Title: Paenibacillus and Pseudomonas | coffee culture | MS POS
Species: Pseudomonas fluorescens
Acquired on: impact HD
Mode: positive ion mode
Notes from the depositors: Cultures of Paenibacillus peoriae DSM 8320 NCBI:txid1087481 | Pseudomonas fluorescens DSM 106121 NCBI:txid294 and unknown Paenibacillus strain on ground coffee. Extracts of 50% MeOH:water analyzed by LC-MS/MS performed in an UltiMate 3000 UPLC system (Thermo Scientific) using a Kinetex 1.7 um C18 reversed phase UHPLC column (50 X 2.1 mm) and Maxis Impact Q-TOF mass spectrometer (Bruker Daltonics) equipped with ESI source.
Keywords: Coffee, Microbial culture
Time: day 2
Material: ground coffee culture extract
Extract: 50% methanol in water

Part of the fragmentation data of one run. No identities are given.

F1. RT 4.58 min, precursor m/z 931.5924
mass/charge: 86.049, 295.186, 320.145, 377.170, 395.265, 478.306, 537.398, 577.376, 666.428, 667.434, 800.494, 818.505, 819.506, 927.557, 928.466, 928.564, 929.575, 931.593
Relative: 1, 1, 1, 1, 1, 1, 1, 1, 1, 1, 1, 3, 1, 1, 1, 1, 3, 100

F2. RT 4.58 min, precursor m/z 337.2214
mass/charge: 80.985, 95.002, 105.030, 137.023, 138.030, 150.098, 174.060, 186.059, 187.047, 228.115, 238.101, 241.094, 309.208, 310.091, 318.099, 320.114, 335.131, 337.222
Relative: 10, 6, 6, 5, 6, 6, 5, 5, 5, 10, 6, 6, 8, 7, 5, 9, 15, 100

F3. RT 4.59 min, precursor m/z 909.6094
mass/charge: 182.088, 295.184, 296.187, 311.219, 377.171, 394.261, 395.265, 424.312, 477.303, 478.305, 495.314, 496.319, 576.375, 577.377, 594.386, 665.425, 666.426, 778.509
Relative: 52, 93, 16, 20, 20, 75, 14, 21, 86, 21, 47, 14, 100, 36, 35, 84, 34, 17

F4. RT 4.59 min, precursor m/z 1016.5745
mass/charge: 295.185, 309.165, 408.243, 438.294, 483.286, 491.279, 576.376, 590.354, 665.425, 679.404, 685.387, 702.349, 792.499, 1012.604, 1013.599, 1014.512, 1014.624, 1016.575
Relative: 2, 2, 3, 3, 2, 6, 3, 6, 2, 4, 2, 2, 3, 3, 4, 2, 4, 100

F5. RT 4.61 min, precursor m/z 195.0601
mass/charge: 83.012, 108.997, 110.029, 123.004, 138.030, 139.032, 195.060
Relative: 6, 4, 22, 11, 100, 6, 30

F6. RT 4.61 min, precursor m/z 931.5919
mass/charge: 295.185, 325.199, 377.172, 438.289, 478.305, 576.373, 577.378, 595.389, 666.427, 818.507, 819.506, 928.567, 929.574, 931.592
Relative: 1, 1, 1, 1, 1, 1, 1, 1, 1, 3, 1, 1, 1, 100

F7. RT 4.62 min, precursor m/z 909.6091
mass/charge: 182.088, 267.188, 295.185, 296.189, 366.265, 394.260, 395.264, 477.302, 478.305, 495.313, 496.316, 576.375, 577.378, 594.386, 595.389, 665.426, 666.428, 778.512
Relative: 42, 10, 83, 15, 10, 67, 17, 78, 24, 57, 13, 100, 36, 37, 15, 85, 31, 16

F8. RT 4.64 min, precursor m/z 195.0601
mass/charge: 83.012, 110.029, 123.003, 138.030, 139.033, 195.060
Relative: 5, 23, 10, 100, 6, 28

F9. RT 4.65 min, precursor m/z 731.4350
mass/charge: 337.225, 437.268, 459.253, 505.261, 520.311, 572.343, 573.347, 600.334, 618.348, 619.351, 620.357, 728.283, 728.436, 729.320, 729.417, 731.435
Relative: 1, 2, 1, 3, 1, 3, 1, 1, 18, 6, 2, 1, 1, 1, 1, 100

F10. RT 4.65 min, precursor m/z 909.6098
mass/charge: 182.088, 295.185, 296.188, 366.265, 371.217, 394.261, 395.263, 477.302, 478.304, 495.314, 496.317, 576.374, 577.378, 594.386, 595.388, 665.425, 666.429, 778.513
Relative: 44, 83, 17, 13, 8, 70, 17, 77, 25, 50, 16, 100, 33, 35, 13, 74, 29, 16

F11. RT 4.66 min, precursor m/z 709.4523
mass/charge: 72.030, 86.050, 157.101, 171.082, 183.083, 185.099, 195.061, 245.165, 254.127, 295.148, 296.150, 366.229, 394.225, 395.228, 465.266, 466.269, 578.353, 706.391
Relative: 10, 4, 12, 4, 14, 11, 8, 5, 6, 76, 13, 6, 100, 24, 46, 15, 6, 4

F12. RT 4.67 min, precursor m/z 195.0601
mass/charge: 83.012, 108.997, 110.030, 123.004, 138.030, 139.033, 195.060
Relative: 6, 3, 22, 12, 100, 6, 28

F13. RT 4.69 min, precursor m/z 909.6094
mass/charge: 154.089, 182.088, 295.185, 296.188, 366.261, 394.261, 395.262, 477.302, 478.306, 495.313, 496.316, 576.374, 577.377, 594.385, 595.392, 665.426, 666.429, 778.512
Relative: 10, 45, 79, 15, 10, 65, 15, 85, 24, 51, 15, 100, 30, 37, 12, 82, 29, 13

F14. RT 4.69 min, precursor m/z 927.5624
mass/charge: 86.050, 295.185, 325.198, 326.202, 377.172, 378.174, 394.261, 438.290, 439.294, 477.304, 490.263, 495.312, 551.379, 576.375, 594.388, 665.425, 666.430, 927.558
Relative: 17, 14, 52, 11, 100, 23, 19, 64, 15, 17, 11, 14, 17, 30, 11, 27, 13, 35

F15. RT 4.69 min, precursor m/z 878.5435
mass/charge: 86.049, 311.215, 312.219, 320.146, 424.311, 425.311, 426.317, 731.472, 732.473, 876.529, 878.544
Relative: 1, 1, 1, 1, 1, 1, 1, 6, 3, 1, 100

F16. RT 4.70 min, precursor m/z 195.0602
mass/charge: 83.013, 108.998, 110.030, 123.004, 138.030, 139.033, 195.060
Relative: 6, 4, 23, 11, 100, 6, 28

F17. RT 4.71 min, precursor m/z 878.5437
mass/charge: 86.051, 195.061, 261.140, 311.220, 312.219, 320.148, 325.197, 424.312, 425.314, 713.457, 731.471, 732.478, 733.481, 875.474, 875.539, 876.523, 878.544
Relative: 1, 1, 1, 2, 1, 1, 1, 1, 1, 1, 7, 3, 1, 1, 1, 3, 100

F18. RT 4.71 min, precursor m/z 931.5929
mass/charge: 86.049, 155.047, 223.084, 302.133, 325.198, 326.201, 377.171, 378.175, 438.290, 439.291, 551.381, 552.381, 818.508, 819.514, 927.563, 928.565, 929.567, 931.593
Relative: 3, 1, 2, 1, 6, 3, 11, 5, 5, 3, 1, 2, 3, 1, 6, 12, 5, 100

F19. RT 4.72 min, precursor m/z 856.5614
mass/charge: 86.050, 155.048, 198.121, 199.154, 227.152, 302.134, 309.206, 311.218, 312.221, 319.162, 320.145, 321.147, 396.314, 424.309, 425.314, 433.237, 537.398, 538.404
Relative: 13, 6, 8, 4, 5, 4, 3, 100, 18, 4, 47, 5, 3, 82, 25, 10, 22, 7

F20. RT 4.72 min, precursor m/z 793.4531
mass/charge: 86.049, 155.048, 182.089, 195.060, 249.137, 275.154, 320.145, 321.150, 337.258, 342.132, 378.226, 477.300, 646.381, 647.383, 648.388, 790.426, 791.470, 793.453
Relative: 1, 1, 1, 1, 1, 1, 1, 1, 1, 1, 1, 1, 18, 6, 1, 1, 2, 100

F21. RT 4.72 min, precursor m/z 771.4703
mass/charge: 70.013, 86.049, 155.048, 166.054, 223.084, 320.146, 321.148, 339.214, 340.219, 433.238, 452.308
Relative: 5, 15, 19, 4, 5, 100, 20, 20, 4, 5, 4

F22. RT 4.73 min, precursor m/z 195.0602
mass/charge: 83.012, 108.998, 110.030, 123.003, 138.030, 139.033, 195.060
Relative: 5, 4, 24, 13, 100, 6, 30

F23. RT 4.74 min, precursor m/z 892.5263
mass/charge: 182.089, 237.137, 295.185, 320.146, 321.149, 325.197, 350.233, 438.290, 439.290, 461.305, 463.323, 477.301, 576.372, 745.452, 746.454, 892.526
Relative: 1, 1, 1, 2, 1, 1, 1, 1, 1, 1, 1, 1, 1, 6, 3, 100

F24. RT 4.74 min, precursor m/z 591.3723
mass/charge: 195.061, 252.101, 319.186, 365.194, 366.196, 380.240, 432.277, 433.285, 460.273, 478.285, 479.287, 480.291, 589.359, 591.373
Relative: 3, 2, 3, 18, 2, 3, 6, 2, 2, 57, 17, 2, 2, 100

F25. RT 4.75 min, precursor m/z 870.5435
mass/charge: 86.049, 155.048, 297.201, 302.135, 319.162, 320.146, 321.149, 325.198, 326.202, 410.293, 433.238, 438.290, 439.293, 440.296, 551.380, 552.382
Relative: 18, 11, 9, 3, 17, 85, 16, 83, 15, 5, 9, 100, 24, 5, 25, 9

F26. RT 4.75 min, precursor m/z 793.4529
mass/charge: 86.050, 120.041, 182.090, 195.058, 275.158, 320.146, 337.260, 360.217, 455.244, 463.294, 492.303, 548.350, 646.383, 647.382, 790.383, 791.396, 791.477, 793.453
Relative: 3, 3, 2, 4, 2, 3, 2, 2, 2, 2, 2, 2, 16, 8, 2, 3, 7, 100

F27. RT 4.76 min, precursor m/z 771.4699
mass/charge: 70.015, 86.050, 127.048, 155.048, 195.061, 223.085, 279.151, 311.215, 320.146, 321.148, 325.200, 339.216, 340.213, 433.239, 768.445, 769.336, 769.412, 769.454
Relative: 5, 21, 3, 25, 7, 7, 5, 4, 100, 20, 6, 20, 4, 6, 4, 4, 4, 4

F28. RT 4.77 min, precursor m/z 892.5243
mass/charge: 320.146, 321.150, 325.199, 326.202, 438.289, 439.293, 745.451, 746.455, 747.457, 892.525
Relative: 1, 1, 1, 1, 1, 1, 7, 3, 1, 100

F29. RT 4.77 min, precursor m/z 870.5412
mass/charge: 86.049, 155.049, 223.084, 297.202, 319.162, 320.146, 321.149, 325.198, 326.201, 410.293, 433.238, 438.290, 439.293, 440.297, 551.379, 552.381
Relative: 21, 11, 3, 9, 3, 100, 18, 84, 15, 5, 11, 97, 26, 4, 22, 8

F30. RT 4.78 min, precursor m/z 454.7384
mass/charge: 120.041, 121.044, 329.683, 332.178, 349.175, 352.687, 353.189, 353.694, 358.196, 358.701, 380.710, 381.200, 381.702, 382.204, 382.704, 453.172, 453.208, 454.739
Relative: 43, 4, 10, 6, 3, 42, 20, 4, 10, 4, 5, 100, 47, 10, 3, 3, 4, 39

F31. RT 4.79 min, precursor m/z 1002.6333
mass/charge: 178.057, 275.120, 360.215, 388.213, 389.216, 487.288, 488.289, 570.328, 571.333, 588.339, 589.340, 669.400, 670.404, 687.411, 688.414, 758.451, 759.453, 871.535
Relative: 14, 31, 12, 61, 13, 74, 19, 81, 25, 51, 17, 100, 38, 34, 15, 83, 33, 19

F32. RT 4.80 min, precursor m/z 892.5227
mass/charge: 155.048, 320.145, 321.147, 325.198, 326.200, 352.248, 438.292, 439.293, 745.451, 746.453, 747.459, 892.522
Relative: 1, 1, 1, 1, 1, 1, 1, 1, 9, 3, 1, 100

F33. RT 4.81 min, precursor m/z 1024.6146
mass/charge: 295.184, 320.145, 325.193, 438.290, 477.307, 520.338, 576.378, 665.418, 670.403, 671.408, 759.452, 778.519, 911.537, 912.526, 1020.558, 1021.546, 1022.564, 1024.615
Relative: 1, 1, 1, 1, 2, 1, 1, 1, 1, 1, 1, 1, 1, 1, 1, 1, 2, 100

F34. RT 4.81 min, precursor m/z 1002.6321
mass/charge: 275.119, 388.213, 389.216, 477.303, 487.287, 488.290, 570.327, 571.330, 576.375, 588.339, 669.399, 670.402, 687.410, 758.449, 759.454, 998.565, 999.568, 1000.580
Relative: 29, 68, 16, 18, 62, 17, 73, 25, 16, 47, 94, 28, 26, 84, 37, 59, 100, 61

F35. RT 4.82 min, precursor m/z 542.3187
mass/charge: 80.985, 86.049, 95.040, 104.065, 146.947, 195.060, 245.113, 279.001, 337.260, 338.266, 359.242, 380.245, 483.243, 484.247, 485.246, 539.262, 540.250, 542.320
Relative: 4, 11, 4, 9, 100, 18, 3, 4, 67, 21, 12, 4, 88, 15, 4, 4, 7, 38

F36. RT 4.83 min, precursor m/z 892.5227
mass/charge: 86.049, 155.048, 235.121, 236.124, 320.145, 321.148, 348.215, 349.217, 433.237, 438.290, 461.307, 462.307, 463.306, 574.396, 575.396, 745.450, 746.453, 892.524
Relative: 1, 2, 15, 2, 19, 4, 10, 3, 2, 1, 12, 4, 1, 3, 1, 8, 2, 100

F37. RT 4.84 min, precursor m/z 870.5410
mass/charge: 86.049, 155.048, 297.201, 319.161, 320.145, 321.149, 325.198, 326.201, 410.294, 433.237, 434.241, 438.290, 439.293, 440.296, 551.379, 552.382
Relative: 21, 12, 10, 7, 100, 17, 90, 16, 5, 11, 4, 98, 25, 4, 22, 7

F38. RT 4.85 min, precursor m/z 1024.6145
mass/charge: 86.049, 104.063, 184.043, 295.189, 320.144, 394.257, 438.289, 477.304, 520.335, 521.343, 542.317, 576.373, 665.424, 911.525, 1020.568, 1021.583, 1022.587, 1024.614
Relative: 2, 3, 3, 4, 3, 3, 4, 4, 13, 3, 7, 6, 4, 2, 5, 6, 5, 100

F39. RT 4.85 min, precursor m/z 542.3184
mass/charge: 86.049, 104.064, 146.947, 337.261, 338.265, 483.243, 484.247, 485.249, 542.319
Relative: 4, 24, 24, 16, 4, 100, 26, 4, 15

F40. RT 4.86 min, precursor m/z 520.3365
mass/charge: 86.050, 104.064, 124.961, 184.044, 185.048, 502.325, 520.337
Relative: 5, 21, 6, 100, 6, 3, 14

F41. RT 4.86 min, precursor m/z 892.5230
mass/charge: 86.049, 155.050, 235.122, 295.184, 320.146, 321.148, 348.215, 349.205, 351.217, 433.236, 461.304, 462.299, 464.306, 574.393, 576.377, 745.453, 746.455, 892.523
Relative: 1, 1, 5, 1, 10, 2, 4, 2, 3, 1, 4, 2, 2, 1, 1, 6, 2, 100

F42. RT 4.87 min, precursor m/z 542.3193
mass/charge: 86.049, 104.064, 146.947, 164.959, 195.059, 337.260, 338.265, 359.249, 483.244, 484.247, 485.244, 539.234, 540.308, 542.321
Relative: 6, 29, 30, 3, 6, 21, 5, 3, 100, 26, 5, 3, 3, 16

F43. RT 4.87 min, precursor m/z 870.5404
mass/charge: 70.014, 86.049, 155.048, 195.061, 223.083, 297.200, 319.163, 320.146, 321.150, 325.199, 326.200, 410.294, 433.239, 438.290, 439.291, 440.296, 551.378, 552.383
Relative: 4, 24, 12, 4, 4, 9, 3, 100, 14, 83, 13, 5, 9, 91, 24, 4, 18, 9

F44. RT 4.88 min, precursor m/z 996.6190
mass/charge: 320.149, 335.181, 388.207, 394.221, 448.274, 465.267, 466.267, 520.336, 542.322, 570.328, 583.341, 588.335, 758.452, 927.561, 928.558, 993.566, 994.695, 996.619
Relative: 5, 3, 3, 7, 3, 5, 3, 4, 3, 4, 4, 3, 3, 9, 3, 3, 3, 100

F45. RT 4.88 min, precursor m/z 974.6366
mass/charge: 247.124, 360.218, 394.225, 459.290, 460.299, 462.254, 465.266, 542.330, 543.343, 560.342, 578.355, 583.344, 641.404, 642.406, 730.455, 731.452, 971.573, 972.573
Relative: 37, 56, 45, 46, 28, 25, 72, 100, 28, 53, 35, 32, 97, 42, 67, 25, 24, 23

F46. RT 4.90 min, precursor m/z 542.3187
mass/charge: 86.048, 104.064, 137.023, 146.947, 160.046, 195.060, 337.261, 338.263, 359.244, 483.242, 484.247, 485.249, 539.227, 540.225, 540.306, 542.322
Relative: 8, 25, 3, 43, 3, 10, 35, 4, 3, 100, 28, 6, 3, 4, 4, 22

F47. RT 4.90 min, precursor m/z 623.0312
mass/charge: 195.060, 239.153, 289.925, 331.939, 351.946, 393.962, 413.967, 415.963, 455.980, 475.990, 477.982, 540.003, 541.007, 558.014, 623.033
Relative: 5, 4, 5, 7, 6, 12, 13, 11, 12, 14, 30, 79, 11, 26, 100

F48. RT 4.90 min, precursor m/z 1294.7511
mass/charge: 184.045, 477.311, 478.309, 495.317, 496.335, 520.336, 542.320, 576.369, 665.428, 667.418, 778.514, 779.511, 780.512, 892.602, 1290.707, 1291.713, 1292.721, 1294.754
Relative: 5, 3, 3, 6, 4, 7, 4, 3, 6, 3, 4, 6, 2, 3, 18, 29, 17, 100

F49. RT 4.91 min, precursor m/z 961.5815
mass/charge: 86.048, 184.047, 249.139, 303.154, 320.147, 321.149, 416.243, 417.278, 418.252, 433.234, 512.302, 518.317, 529.340, 530.349, 531.343, 642.415, 643.428, 959.568
Relative: 22, 14, 20, 86, 100, 15, 39, 27, 13, 27, 14, 25, 41, 28, 13, 16, 18, 46

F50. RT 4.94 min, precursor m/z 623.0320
mass/charge: 195.059, 287.927, 289.926, 331.938, 351.948, 393.960, 413.967, 415.963, 455.980, 457.974, 475.987, 477.985, 478.985, 540.003, 541.006, 558.014, 559.016, 623.034
Relative: 9, 5, 5, 6, 6, 18, 11, 11, 10, 5, 21, 33, 6, 90, 8, 34, 5, 100

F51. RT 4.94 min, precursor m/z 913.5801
mass/charge: 182.089, 195.059, 253.173, 295.183, 296.184, 320.146, 321.147, 366.268, 477.306, 478.305, 479.353, 480.354, 577.373, 592.443, 800.495, 801.503, 911.560, 913.581
Relative: 2, 2, 3, 2, 1, 5, 2, 6, 1, 2, 8, 2, 2, 3, 3, 2, 3, 100

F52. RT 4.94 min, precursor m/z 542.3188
mass/charge: 80.984, 104.064, 111.001, 120.041, 146.947, 187.124, 195.059, 319.188, 337.261, 338.259, 382.265, 483.244, 484.252, 539.250, 539.305, 540.196, 540.237, 540.316
Relative: 11, 28, 6, 6, 42, 6, 26, 7, 34, 7, 8, 100, 32, 9, 13, 10, 12, 10

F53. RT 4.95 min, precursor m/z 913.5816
mass/charge: 155.047, 182.088, 253.171, 295.186, 320.145, 321.150, 366.264, 367.267, 433.236, 477.306, 479.355, 480.358, 592.441, 593.449, 800.496, 801.501, 911.568, 913.582
Relative: 1, 2, 5, 1, 9, 2, 12, 3, 1, 1, 15, 5, 6, 3, 5, 2, 2, 100

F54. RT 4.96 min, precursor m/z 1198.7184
mass/charge: 320.147, 394.272, 478.308, 495.306, 520.356, 576.379, 577.380, 665.430, 666.427, 667.427, 778.520, 779.505, 780.517, 892.600, 1194.691, 1195.691, 1196.695, 1198.720
Relative: 1, 1, 1, 1, 1, 1, 2, 3, 4, 2, 2, 3, 2, 1, 6, 7, 6, 100

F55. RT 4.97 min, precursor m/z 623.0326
mass/charge: 195.060, 289.926, 291.922, 331.938, 351.947, 353.944, 393.962, 395.957, 413.967, 415.962, 455.981, 457.975, 475.990, 477.983, 540.003, 541.007, 558.014, 623.033
Relative: 6, 5, 4, 7, 6, 5, 14, 5, 9, 14, 17, 5, 17, 32, 85, 8, 27, 100

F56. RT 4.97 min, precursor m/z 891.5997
mass/charge: 154.089, 182.088, 183.089, 195.059, 245.165, 267.189, 282.163, 295.186, 296.189, 394.262, 395.264, 477.302, 478.306, 479.308, 576.377, 577.378, 647.414, 648.419
Relative: 14, 71, 11, 5, 6, 8, 5, 67, 12, 29, 6, 100, 28, 5, 44, 14, 22, 12

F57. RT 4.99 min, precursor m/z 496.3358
mass/charge: 86.049, 104.064, 124.961, 184.044, 185.048, 313.259, 478.323, 496.336
Relative: 4, 21, 6, 100, 6, 4, 3, 15

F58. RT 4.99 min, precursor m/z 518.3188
mass/charge: 86.049, 104.064, 105.069, 124.962, 146.948, 184.044, 185.048, 195.060, 313.259, 314.263, 459.242, 460.246, 461.251, 518.319
Relative: 7, 31, 3, 4, 18, 49, 4, 8, 21, 5, 100, 25, 6, 15

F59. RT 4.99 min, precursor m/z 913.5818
mass/charge: 182.088, 195.061, 253.170, 295.187, 320.145, 366.263, 367.269, 477.299, 478.298, 479.351, 480.356, 496.339, 518.317, 592.445, 800.497, 801.502, 911.539, 913.582
Relative: 1, 1, 2, 1, 3, 5, 1, 1, 1, 5, 2, 1, 2, 2, 3, 1, 1, 100

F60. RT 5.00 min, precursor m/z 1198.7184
mass/charge: 394.262, 395.260, 478.301, 495.309, 496.336, 518.320, 576.371, 577.380, 595.386, 665.426, 666.432, 778.518, 779.518, 892.601, 1194.686, 1195.691, 1196.689, 1198.719
Relative: 1, 1, 2, 1, 3, 2, 2, 2, 1, 2, 2, 1, 3, 1, 5, 8, 3, 100

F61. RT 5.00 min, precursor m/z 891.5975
mass/charge: 154.089, 182.089, 183.091, 254.133, 267.189, 282.165, 295.185, 296.187, 366.266, 394.262, 395.263, 477.303, 478.305, 479.307, 576.375, 577.375, 647.414, 648.418
Relative: 8, 68, 7, 6, 8, 5, 83, 18, 5, 24, 7, 100, 29, 5, 41, 12, 23, 9

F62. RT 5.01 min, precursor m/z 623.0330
mass/charge: 195.061, 287.930, 331.940, 351.949, 353.944, 393.962, 413.970, 415.963, 455.982, 457.977, 475.987, 477.983, 540.003, 541.002, 558.014, 623.031
Relative: 7, 5, 10, 5, 5, 17, 8, 12, 13, 7, 19, 44, 98, 8, 34, 100

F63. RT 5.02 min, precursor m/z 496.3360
mass/charge: 86.050, 104.064, 124.961, 184.045, 185.048, 313.260, 478.326, 496.336
Relative: 5, 21, 8, 100, 5, 4, 3, 12

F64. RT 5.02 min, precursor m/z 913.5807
mass/charge: 182.089, 195.059, 253.171, 295.184, 320.150, 366.264, 477.303, 478.310, 479.354, 480.359, 592.442, 800.498, 801.502, 909.553, 910.556, 911.512, 911.563, 913.580
Relative: 1, 1, 1, 1, 1, 2, 1, 1, 3, 1, 1, 4, 2, 1, 1, 1, 1, 100

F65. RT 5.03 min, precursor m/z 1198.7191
mass/charge: 184.048, 394.263, 478.310, 518.318, 544.334, 576.374, 577.380, 578.380, 594.392, 665.425, 666.430, 778.519, 779.512, 892.605, 1194.690, 1195.693, 1196.694, 1198.720
Relative: 1, 1, 1, 1, 1, 1, 2, 1, 1, 2, 2, 1, 2, 1, 6, 9, 3, 100

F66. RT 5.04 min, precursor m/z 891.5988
mass/charge: 154.089, 182.089, 183.091, 195.060, 245.166, 267.186, 295.186, 296.186, 366.263, 394.259, 395.265, 477.304, 478.307, 576.374, 577.380, 578.378, 647.411, 648.418
Relative: 15, 62, 10, 8, 8, 13, 80, 17, 5, 26, 9, 100, 38, 43, 14, 5, 28, 6

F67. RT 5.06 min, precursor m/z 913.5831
mass/charge: 86.051, 182.087, 195.061, 253.169, 320.144, 366.264, 367.269, 477.304, 479.349, 480.358, 592.437, 800.487, 910.462, 910.529, 910.591, 911.468, 911.566, 913.583
Relative: 2, 3, 4, 3, 5, 7, 4, 2, 6, 2, 4, 4, 2, 3, 2, 2, 4, 100

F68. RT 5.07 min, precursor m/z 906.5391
mass/charge: 155.047, 182.089, 184.046, 195.061, 249.138, 250.146, 253.169, 295.184, 320.144, 362.235, 366.265, 475.321, 476.326, 477.304, 479.351, 576.376, 903.514, 906.539
Relative: 4, 12, 5, 11, 46, 8, 4, 18, 19, 13, 11, 22, 5, 17, 6, 8, 4, 100

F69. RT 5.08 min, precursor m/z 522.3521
mass/charge: 86.050, 104.064, 124.961, 184.044, 185.047, 195.059, 522.354
Relative: 4, 14, 5, 100, 7, 3, 12

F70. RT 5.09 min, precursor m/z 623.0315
mass/charge: 289.925, 331.939, 333.937, 351.947, 393.961, 413.965, 415.963, 455.979, 475.988, 477.983, 540.002, 541.007, 558.017, 623.032
Relative: 6, 6, 4, 6, 13, 9, 7, 14, 15, 26, 72, 9, 27, 100

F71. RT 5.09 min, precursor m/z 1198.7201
mass/charge: 182.089, 184.044, 394.261, 485.262, 496.323, 522.352, 523.354, 544.336, 545.341, 666.430, 689.440, 691.453, 758.442, 779.511, 1194.683, 1195.696, 1196.694, 1198.717
Relative: 3, 3, 3, 2, 3, 10, 4, 11, 5, 2, 2, 2, 2, 4, 15, 23, 10, 100

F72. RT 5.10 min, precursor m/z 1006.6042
mass/charge: 377.172, 388.217, 389.219, 406.265, 407.269, 457.200, 522.357, 544.336, 570.324, 571.329, 669.422, 670.406, 671.404, 893.519, 894.525, 1003.632, 1004.598, 1006.605
Relative: 2, 1, 1, 1, 1, 1, 2, 2, 1, 3, 1, 1, 1, 2, 1, 1, 1, 100

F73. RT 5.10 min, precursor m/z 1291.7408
mass/charge: 195.059, 477.310, 522.351, 523.358, 544.334, 545.336, 665.422, 758.463, 759.444, 760.462, 871.532, 872.541, 873.533, 1287.710, 1289.626, 1289.690, 1289.769, 1291.741
Relative: 2, 3, 13, 3, 6, 2, 2, 4, 5, 3, 2, 6, 2, 2, 2, 2, 3, 100

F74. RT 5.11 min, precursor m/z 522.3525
mass/charge: 86.049, 104.064, 124.961, 184.044, 185.048, 339.275, 522.352
Relative: 5, 22, 6, 100, 5, 3, 16
